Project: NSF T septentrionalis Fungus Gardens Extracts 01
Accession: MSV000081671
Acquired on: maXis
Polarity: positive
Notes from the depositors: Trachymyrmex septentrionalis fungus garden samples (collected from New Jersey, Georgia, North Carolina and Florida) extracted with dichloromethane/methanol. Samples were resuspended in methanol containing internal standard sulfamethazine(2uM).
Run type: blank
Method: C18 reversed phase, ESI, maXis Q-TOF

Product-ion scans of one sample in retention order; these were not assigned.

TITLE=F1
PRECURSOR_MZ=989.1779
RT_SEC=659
(929.2241,999),(930.2161,614),(931.2187,571),(932.2284,280),(933.2057,202),(186.1265,118)
(639.1149,95),(943.1904,92),(475.0137,79),(932.3025,79),(358.0647,78),(543.1039,78)
(433.0711,70),(946.0330,68)
END

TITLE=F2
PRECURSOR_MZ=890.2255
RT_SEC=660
(539.2369,999),(615.2560,501),(609.2821,395),(591.2678,225),(577.2175,208),(264.0488,178)
(876.9882,174),(429.3635,155),(570.2637,155),(400.9810,153),(611.2528,153),(355.0673,149)
(592.2479,147),(706.5165,147)
END

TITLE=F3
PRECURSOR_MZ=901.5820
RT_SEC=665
(591.2609,999),(623.2850,444),(901.5836,276),(592.2618,262),(563.2673,168),(869.5634,125)
(624.2901,122),(622.2881,87),(559.2327,69),(564.2708,68),(593.2584,47),(560.2379,38)
(532.2429,37),(871.5406,35)
END

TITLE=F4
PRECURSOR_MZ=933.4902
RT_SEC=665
(653.1841,999),(594.1707,667),(931.4759,578),(596.1628,497),(845.6194,489),(656.1736,390)
(655.1831,355),(933.4816,340),(595.1662,309),(931.2208,298),(654.1765,277),(654.2140,235)
(593.1663,174),(872.4613,169)
END

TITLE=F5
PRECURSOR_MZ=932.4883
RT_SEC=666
(594.1628,999),(650.1997,781),(655.1780,775),(591.1752,694),(653.1858,568),(592.1587,495)
(651.1843,399),(654.1888,399),(595.1733,281),(357.0595,257),(803.6075,257),(621.2274,251)
(652.1666,241),(593.1489,226)
END

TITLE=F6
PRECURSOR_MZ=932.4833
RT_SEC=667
(653.1832,999),(932.4716,963),(594.1684,745),(651.1886,638),(930.2318,519),(650.1960,517)
(655.1716,513),(591.1595,486),(595.1747,404),(654.1823,377),(656.1865,335),(654.2567,333)
(590.1766,299),(358.0763,273)
END

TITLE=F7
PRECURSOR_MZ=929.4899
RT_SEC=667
(648.1807,999),(653.1803,735),(649.1928,691),(650.1735,511),(589.1733,500),(355.0707,472)
(591.1701,462),(371.1014,452),(373.0964,410),(300.0573,382),(285.0101,380),(430.0885,360)
(299.0623,293),(361.0274,272)
END

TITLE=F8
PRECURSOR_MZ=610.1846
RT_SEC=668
(355.0714,999),(285.0105,651),(239.0975,649),(356.0743,618),(299.0639,609),(357.0665,591)
(281.0518,309),(344.9753,280),(415.0373,276),(266.9948,232),(303.0182,218),(310.3096,205)
(400.9780,195),(300.0580,184)
END

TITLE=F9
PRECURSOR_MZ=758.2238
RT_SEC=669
(299.0631,999),(359.0271,746),(360.0319,512),(355.0727,448),(341.0130,431),(415.0302,430)
(300.0607,305),(301.0648,263),(503.1167,256),(239.0970,253),(281.0512,231),(361.0316,219)
(356.0730,199),(281.0756,197)
END

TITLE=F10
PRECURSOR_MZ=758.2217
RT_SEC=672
(299.0619,999),(359.0261,551),(355.0685,465),(415.0371,390),(281.0510,362),(360.0308,296)
(429.0862,248),(341.0183,247),(300.0642,214),(344.9750,208),(475.0001,175),(225.0442,174)
(239.0955,165),(361.0287,155)
END

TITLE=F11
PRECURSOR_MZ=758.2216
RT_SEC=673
(299.0610,999),(359.0285,653),(415.0385,565),(355.0679,477),(239.0952,410),(281.0514,288)
(360.0255,264),(225.0424,262),(416.0335,241),(341.0169,240),(429.0883,216),(300.0618,185)
(221.0840,167),(430.0879,144)
END

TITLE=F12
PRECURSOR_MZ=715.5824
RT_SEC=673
(715.5844,999),(561.4730,177),(237.0779,170),(355.0723,166),(393.2674,166),(669.3260,161)
(233.1758,155),(229.1907,146),(344.2475,144),(238.1085,133),(602.5104,133),(647.5146,133)
(664.5557,129),(463.2225,124)
END
